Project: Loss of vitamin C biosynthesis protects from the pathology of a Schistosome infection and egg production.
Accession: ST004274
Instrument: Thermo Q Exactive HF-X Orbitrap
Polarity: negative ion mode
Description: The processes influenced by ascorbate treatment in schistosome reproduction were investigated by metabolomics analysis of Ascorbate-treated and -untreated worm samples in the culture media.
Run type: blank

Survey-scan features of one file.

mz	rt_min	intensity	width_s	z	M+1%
146.050	8.24	1.5e5	5	-	-
315.081	8.24	1.4e5	6	-	-
134.036	8.24	1.3e5	10	-	-
339.200	8.24	1.3e5	42	-	-
184.002	8.24	1.2e5	9	-	-
238.109	8.24	9.7e4	19	-	-
397.988	8.24	8.7e4	9	-	-
268.946	8.24	8.7e4	20	-	-
359.045	8.24	8.5e4	7	-	-
241.145	8.24	8.0e4	28	-	-
189.040	8.24	7.9e4	16	-	-
205.072	8.24	6.5e4	17	-	-
204.004	8.24	5.7e4	7	-	-
136.974	8.24	5.4e4	21	-	-
281.910	8.24	5.0e4	8	-	-
247.094	8.26	3.1e5	10	1	12
250.031	8.26	2.8e5	9	-	-
266.005	8.26	1.9e5	9	-	-
375.019	8.26	1.0e5	7	-	-
228.049	8.26	9.6e4	10	-	-
215.067	8.26	8.7e4	14	-	-
112.004	8.26	6.1e4	28	-	-
279.913	8.26	5.4e4	8	-	-
94.998	8.26	5.2e4	20	-	-
96.960	8.26	5.1e4	28	-	-
311.169	8.28	3.0e5	43	1	19
145.051	8.28	1.6e5	24	-	-
297.153	8.28	1.2e5	22	-	-
192.911	8.28	5.5e4	15	-	-
146.049	8.30	1.7e5	12	-	-
292.946	8.30	8.2e4	14	-	-
199.072	8.30	8.2e4	13	-	-
283.257	8.30	6.8e4	19	-	-
246.057	8.30	4.9e4	14	-	-
352.105	8.30	4.8e4	9	-	-
307.065	8.30	4.7e4	12	-	-
293.891	8.30	4.7e4	19	-	-
97.029	8.30	4.7e4	22	-	-
154.947	8.31	1.1e6	42	-	-
166.054	8.31	7.9e5	46	-	-
232.979	8.31	5.3e5	50	-	-
211.931	8.31	1.3e5	17	-	-
140.986	8.31	8.6e4	30	-	-
113.061	8.31	7.0e4	42	-	-
230.013	8.33	1.3e6	8	1	6
232.925	8.33	1.0e6	21	-	-
99.006	8.33	7.9e5	42	-	-
147.030	8.33	6.3e5	19	1	7
288.909	8.33	3.9e5	13	-	-
155.004	8.33	3.0e5	20	-	-
235.954	8.33	3.0e5	20	-	-
174.829	8.33	2.6e5	10	-	-
152.047	8.33	1.9e5	20	-	-
197.040	8.33	1.9e5	19	-	-
287.912	8.33	1.4e5	12	-	-
174.827	8.33	1.4e5	9	-	-
313.931	8.33	1.3e5	13	-	-
145.014	8.33	7.1e4	31	-	-
289.909	8.33	6.3e4	8	-	-
239.140	8.33	6.3e4	45	-	-
139.975	8.33	5.6e4	45	-	-
391.985	8.33	5.3e4	13	-	-
141.924	8.33	5.2e4	27	-	-
90.010	8.33	4.8e4	10	-	-
173.957	8.35	4.0e5	54	-	-
272.883	8.35	2.4e5	17	-	-
175.061	8.35	1.3e5	17	-	-
233.979	8.35	8.2e4	12	-	-
364.889	8.35	7.5e4	16	-	-
131.071	8.35	7.4e4	47	-	-
115.004	8.37	1.9e5	9	-	-
154.012	8.37	1.7e5	8	-	-
173.045	8.37	1.2e5	38	-	-
195.906	8.37	1.0e5	16	-	-
305.996	8.37	8.6e4	9	-	-
255.225	8.37	7.9e4	17	-	-
285.134	8.37	5.0e4	16	-	-
273.883	8.37	4.9e4	17	-	-
194.906	8.39	8.9e5	20	-	-
233.078	8.39	6.7e5	10	1	10
116.928	8.39	1.3e5	53	-	-
155.947	8.39	1.0e5	24	-	-
203.056	8.39	7.0e4	16	-	-
268.902	8.39	6.6e4	21	-	-
199.098	8.39	6.2e4	29	-	-
383.973	8.39	5.8e4	7	-	-
210.939	8.39	5.5e4	16	-	-
186.041	8.39	4.9e4	9	-	-
126.056	8.39	4.6e4	10	-	-
170.046	8.41	2.6e5	10	-	-
221.025	8.41	1.9e5	32	-	-
236.015	8.41	1.3e5	9	-	-
310.902	8.41	1.2e5	16	-	-
251.989	8.41	9.9e4	9	-	-
265.083	8.41	6.6e4	9	-	-
94.997	8.41	5.0e4	21	-	-
172.953	8.41	4.8e4	14	-	-
257.078	8.43	4.4e5	9	-	-
274.105	8.43	1.3e5	12	-	-
87.045	8.47	3.4e5	6	-	-
